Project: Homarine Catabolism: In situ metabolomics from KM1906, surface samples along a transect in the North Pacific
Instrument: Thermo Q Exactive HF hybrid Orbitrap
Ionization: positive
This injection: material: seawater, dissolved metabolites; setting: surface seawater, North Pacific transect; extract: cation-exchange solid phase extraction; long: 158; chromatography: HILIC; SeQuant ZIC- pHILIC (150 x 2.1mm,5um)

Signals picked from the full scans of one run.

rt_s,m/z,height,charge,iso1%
487,149.971,2.1e4,-,-
487,213.094,1.5e4,-,-
488,335.986,3.9e4,-,-
488,425.267,1.5e4,-,-
488,176.103,1.5e4,-,-
489,69.045,6.8e4,-,-
489,105.068,2.4e4,-,-
489,84.081,2.2e4,-,-
489,136.076,2.2e4,-,-
489,439.891,1.9e4,-,-
489,147.973,1.8e4,-,-
490,96.056,7.7e4,-,-
490,96.045,7.5e4,-,-
490,97.040,7.0e4,-,-
490,112.051,6.3e4,-,-
490,111.056,6.2e4,-,-
490,120.056,6.0e4,-,-
490,85.051,5.7e4,-,-
490,337.983,4.5e4,-,-
490,123.055,3.9e4,-,-
490,107.061,3.6e4,-,-
490,137.057,3.5e4,-,-
490,144.081,2.9e4,-,-
490,106.065,2.7e4,-,-
490,98.060,2.3e4,-,-
490,114.055,2.3e4,-,-
490,175.108,2.2e4,-,-
490,114.066,2.0e4,-,-
490,128.144,1.8e4,-,-
490,136.062,1.8e4,-,-
490,227.279,1.7e4,-,-
491,168.066,4.7e4,-,-
491,127.087,2.7e4,-,-
491,122.060,2.3e4,-,-
491,243.207,1.9e4,-,-
491,196.080,1.8e4,-,-
491,105.070,1.7e4,-,-
492,73.040,2.7e4,-,-
492,244.093,2.4e4,-,-
492,117.111,1.9e4,-,-
492,216.159,1.8e4,-,-
492,71.050,1.8e4,-,-
492,142.869,1.6e4,-,-
493,422.844,1.8e4,-,-
493,185.117,1.5e4,-,-
495,141.091,2.5e4,-,-
495,124.039,2.2e4,-,-
495,164.045,2.0e4,-,-
496,70.041,2.5e4,-,-
496,244.264,2.0e4,-,-
496,140.054,2.0e4,-,-
496,266.100,1.9e4,-,-
496,170.154,1.9e4,-,-
496,252.144,1.8e4,-,-
496,185.154,1.5e4,-,-
497,73.065,2.0e4,-,-
497,209.013,1.9e4,-,-
497,332.185,1.9e4,-,-
497,318.939,1.5e4,-,-
498,200.968,2.3e4,-,-
498,140.143,2.2e4,-,-
498,95.019,2.2e4,-,-
498,227.281,2.1e4,-,-
498,210.930,2.1e4,-,-
498,121.040,2.0e4,-,-
498,117.102,2.0e4,-,-
498,390.964,1.8e4,-,-
498,121.101,1.8e4,-,-
498,211.097,1.6e4,-,-
498,133.105,1.5e4,-,-
499,117.139,2.2e4,-,-
499,179.064,2.2e4,-,-
499,157.170,1.9e4,-,-
499,261.144,1.8e4,-,-
500,186.197,2.5e4,-,-
500,151.097,2.1e4,-,-
500,144.077,1.9e4,-,-
500,185.092,3.6e4,-,-
500,198.149,2.3e4,-,-
500,230.085,1.9e4,-,-
501,167.045,3.5e4,-,-
501,149.035,2.1e4,-,-
501,134.081,1.7e4,-,-
501,157.061,1.6e4,-,-
502,112.040,4.7e4,-,-
502,146.081,2.5e4,-,-
502,475.894,2.2e4,-,-
502,248.164,2.0e4,-,-
502,188.032,1.7e4,-,-
502,430.024,1.6e4,-,-
503,154.057,4.9e4,-,-
504,138.028,3.0e4,-,-
504,108.045,2.3e4,-,-
504,199.018,2.2e4,-,-
504,208.181,1.5e4,-,-
504,98.090,1.5e4,-,-
504,342.107,1.5e4,-,-
505,166.050,6.4e4,-,-
505,193.010,3.9e4,-,-
505,230.048,3.7e4,-,-
505,378.862,3.0e4,-,-
505,230.065,2.3e4,-,-
505,185.165,2.0e4,-,-
505,145.097,1.9e4,-,-
505,193.134,1.8e4,-,-
505,73.065,1.8e4,-,-
505,225.087,1.8e4,-,-
505,198.113,1.7e4,-,-
505,153.077,1.7e4,-,-
505,228.143,1.6e4,-,-
506,130.123,2.0e4,-,-
506,156.038,2.0e4,-,-
506,153.147,1.7e4,-,-
506,170.154,1.7e4,-,-
507,152.057,6.1e4,-,-
507,116.053,2.0e4,-,-
507,139.075,1.8e4,-,-
507,178.107,1.7e4,-,-
508,138.066,2.5e4,-,-
508,276.128,2.5e4,-,-
508,170.118,2.3e4,-,-
508,313.176,2.1e4,-,-
508,183.102,1.9e4,-,-
508,292.060,1.9e4,-,-
508,153.127,1.9e4,-,-
508,111.069,1.8e4,-,-
508,142.086,1.6e4,-,-
509,146.118,5.3e4,-,-
509,218.063,4.0e4,-,-
509,184.072,3.0e4,-,-
509,479.865,1.7e4,-,-
510,107.967,3.0e4,-,-
510,75.094,2.3e4,-,-
510,243.055,1.6e4,-,-
511,156.051,3.2e4,-,-
511,182.048,2.6e4,-,-
511,285.200,1.9e4,-,-
512,258.117,3.7e4,-,-
512,122.031,2.8e4,-,-
512,164.092,2.4e4,-,-
512,178.123,2.3e4,-,-
512,198.128,1.8e4,-,-
512,114.066,1.7e4,-,-
512,174.039,1.5e4,-,-
512,295.071,1.5e4,-,-
513,294.076,3.2e4,-,-
513,183.160,3.1e4,-,-
513,279.903,2.3e4,-,-
513,136.039,2.1e4,-,-
513,213.094,2.0e4,-,-
513,357.098,1.9e4,-,-
513,133.105,1.8e4,-,-
513,130.065,1.7e4,-,-
513,708.512,1.7e4,-,-
513,185.076,1.6e4,-,-
513,225.134,1.6e4,-,-
513,155.118,1.6e4,-,-
514,148.097,6.5e4,-,-
514,227.280,2.2e4,-,-
514,556.842,2.1e4,-,-
514,280.900,2.0e4,-,-
514,285.144,2.0e4,-,-
514,680.480,1.9e4,-,-
514,108.045,1.9e4,-,-
514,141.983,1.9e4,-,-
514,181.105,1.7e4,-,-
514,289.248,1.6e4,-,-
514,71.069,1.6e4,-,-
514,126.091,1.6e4,-,-
514,395.920,3.0e4,-,-
514,144.102,1.8e4,-,-
515,140.143,2.2e4,-,-
515,342.107,1.7e4,-,-
515,130.061,1.6e4,-,-
516,141.955,1.7e4,-,-
517,165.058,8.6e4,-,-
517,268.060,3.5e4,-,-
517,188.027,1.9e4,-,-
517,356.279,1.6e4,-,-
517,218.211,1.6e4,-,-
518,125.130,4.6e4,-,-
518,202.108,1.9e4,-,-
518,99.092,1.9e4,-,-
519,180.102,8.9e4,-,-
519,166.086,3.9e4,-,-
519,170.100,3.7e4,-,-
519,300.885,3.3e4,-,-
519,125.082,2.4e4,-,-
519,420.332,2.2e4,-,-
519,475.893,2.0e4,-,-
519,196.080,1.7e4,-,-
520,217.118,2.5e4,-,-
520,397.916,2.0e4,-,-
520,357.880,1.6e4,-,-
520,239.149,1.5e4,-,-
521,127.140,3.3e4,-,-
521,129.102,2.7e4,-,-
521,256.059,2.7e4,-,-
521,358.877,1.5e4,-,-
522,416.847,2.8e4,-,-
522,173.092,2.3e4,-,-
522,314.147,2.1e4,-,-
522,114.066,1.7e4,-,-
522,208.181,1.5e4,-,-
523,402.884,2.1e4,-,-
524,144.927,3.8e4,-,-
524,487.145,2.1e4,-,-
524,395.053,1.9e4,-,-
524,343.154,1.7e4,-,-
524,186.149,1.6e4,-,-
525,356.880,7.0e4,-,-
525,212.033,3.3e4,-,-
525,161.092,2.4e4,-,-
525,234.918,2.2e4,-,-
525,248.186,1.6e4,-,-
525,175.071,1.6e4,-,-
525,127.112,1.5e4,-,-
526,180.984,8.0e4,-,-
526,129.066,2.0e4,-,-
526,288.289,1.8e4,-,-
526,166.975,1.6e4,-,-
526,202.144,1.5e4,-,-
527,130.086,6.8e4,-,-
527,60.058,4.3e4,-,-
527,98.060,1.8e4,-,-
527,71.050,1.7e4,-,-
527,89.060,1.6e4,-,-
527,438.829,1.5e4,-,-
527,199.127,1.5e4,-,-
528,227.075,3.0e4,-,-
528,168.946,2.8e4,-,-
528,240.918,2.5e4,-,-
528,84.081,2.2e4,-,-
528,196.080,1.6e4,-,-
529,145.097,1.8e4,-,-
529,473.897,1.7e4,-,-
529,98.091,1.7e4,-,-
529,84.045,1.6e4,-,-
529,164.071,2.0e4,-,-
530,200.071,6.0e4,1,22
530,109.065,1.5e4,-,-
531,194.103,2.0e4,-,-
531,402.884,1.6e4,-,-
532,97.992,7.5e4,-,-
532,229.082,2.4e4,-,-
532,319.055,1.7e4,-,-
532,78.956,1.7e4,-,-
533,95.050,8.5e4,-,-
534,218.936,6.4e4,-,-
534,224.128,5.6e4,-,-
534,338.870,3.2e4,-,-
534,235.042,2.2e4,-,-
534,314.147,1.7e4,-,-
534,282.030,1.6e4,-,-
535,195.000,4.2e4,-,-
535,85.051,1.8e4,-,-
535,216.951,1.6e4,-,-
535,244.264,1.6e4,-,-
536,118.050,2.3e4,-,-
537,100.040,4.7e4,-,-
537,230.065,1.6e4,-,-
538,136.062,1.9e4,-,-
538,106.075,1.9e4,-,-
538,162.076,1.8e4,-,-
538,289.248,1.8e4,-,-
538,170.154,1.5e4,-,-
538,114.067,1.5e4,-,-
539,255.021,2.4e4,-,-
539,285.200,2.2e4,-,-
539,256.118,2.1e4,-,-
539,158.081,2.1e4,-,-
539,202.144,1.5e4,-,-
539,161.056,1.5e4,-,-
540,141.113,7.8e4,-,-
540,213.060,5.6e4,-,-
540,178.107,3.9e4,-,-
540,336.862,2.2e4,-,-
540,145.097,1.9e4,-,-
540,186.149,1.7e4,-,-
540,243.055,1.6e4,-,-
540,228.123,1.5e4,-,-
540,185.165,1.5e4,-,-
540,116.053,1.5e4,-,-
541,354.051,6.4e4,-,-
541,191.111,6.3e4,-,-
541,164.074,2.4e4,-,-
541,164.971,1.7e4,-,-
541,172.072,1.6e4,-,-
541,130.123,1.5e4,-,-
543,190.050,6.4e4,-,-
543,244.118,5.9e4,-,-
543,292.060,2.0e4,-,-
543,133.105,1.9e4,-,-
543,133.061,1.8e4,-,-
543,244.060,5.4e4,-,-
543,148.034,4.3e4,-,-
543,226.107,3.9e4,-,-
543,193.134,2.4e4,-,-
543,360.180,2.2e4,-,-
543,516.805,1.9e4,-,-
543,416.373,1.9e4,-,-
543,372.089,1.9e4,-,-
543,202.180,1.7e4,-,-
543,366.373,1.6e4,-,-
543,246.243,1.5e4,-,-
544,254.823,2.1e4,-,-
544,130.065,1.7e4,-,-
544,230.175,1.7e4,-,-
544,142.996,1.5e4,-,-
545,96.922,3.1e4,-,-
545,120.096,3.1e4,-,-
545,184.060,2.8e4,-,-
545,294.076,2.6e4,-,-
545,409.950,2.3e4,-,-
545,520.355,2.2e4,-,-
545,123.055,2.1e4,-,-
545,124.040,1.8e4,-,-
545,198.128,1.8e4,-,-
545,262.144,1.8e4,-,-
545,536.823,1.8e4,-,-
546,196.865,3.2e4,-,-
546,147.076,3.2e4,-,-
546,289.176,2.1e4,-,-
546,84.045,1.8e4,-,-
547,366.051,1.8e4,-,-
547,144.102,1.7e4,-,-
547,211.096,1.7e4,-,-
547,425.267,1.6e4,-,-
547,246.099,1.5e4,-,-
548,418.153,3.5e4,-,-
548,174.994,2.4e4,-,-
548,213.094,1.9e4,-,-
548,369.135,1.8e4,-,-
548,185.117,1.6e4,-,-
549,138.906,6.3e4,-,-
549,456.883,2.1e4,-,-
549,156.984,1.8e4,-,-
549,167.078,1.5e4,-,-
550,76.103,6.3e4,-,-
550,373.095,5.1e4,-,-
550,205.993,2.6e4,-,-
550,75.097,1.9e4,-,-
550,136.076,1.9e4,-,-
550,126.091,1.7e4,-,-
550,230.065,1.7e4,-,-
550,188.092,1.7e4,-,-
550,192.123,1.5e4,-,-
551,294.032,4.5e4,-,-
551,201.092,2.1e4,-,-
551,114.066,1.6e4,-,-
551,574.853,1.6e4,-,-
552,198.011,2.2e4,-,-
552,227.282,2.0e4,-,-
552,124.112,1.9e4,-,-
552,286.117,1.9e4,-,-
552,198.113,1.7e4,-,-
552,105.070,1.5e4,-,-
552,155.118,1.5e4,-,-
552,228.123,1.5e4,-,-
552,202.108,1.5e4,-,-
553,60.058,5.2e4,-,-
553,112.040,4.2e4,-,-
553,140.904,3.6e4,-,-
553,121.975,3.4e4,-,-
553,256.821,2.9e4,-,-
554,198.862,3.0e4,-,-
554,182.081,2.8e4,-,-
554,156.991,2.6e4,-,-
554,407.953,2.2e4,-,-
554,252.144,2.0e4,-,-
554,289.248,1.5e4,-,-
554,127.112,1.5e4,-,-
555,212.165,1.7e4,-,-
555,130.050,2.6e4,-,-
555,73.065,1.7e4,-,-
555,87.064,1.6e4,-,-
556,349.994,5.0e4,-,-
556,257.153,4.5e4,-,-
556,351.991,4.4e4,-,-
556,336.862,2.6e4,-,-
556,157.170,2.2e4,-,-
556,285.200,2.0e4,-,-
556,196.976,1.7e4,-,-
556,445.165,1.6e4,-,-
556,198.128,1.5e4,-,-
557,194.045,3.2e4,-,-
557,312.229,1.6e4,-,-
557,680.481,1.6e4,-,-
558,276.895,3.3e4,-,-
558,198.149,1.9e4,-,-
558,241.003,1.5e4,-,-
559,143.081,8.2e4,-,-
559,153.074,1.6e4,-,-
560,113.060,1.9e4,-,-
560,70.041,1.7e4,-,-
560,251.223,1.5e4,-,-
561,133.061,2.4e4,-,-
561,141.029,2.3e4,-,-
561,189.123,2.3e4,-,-
561,144.102,1.7e4,-,-
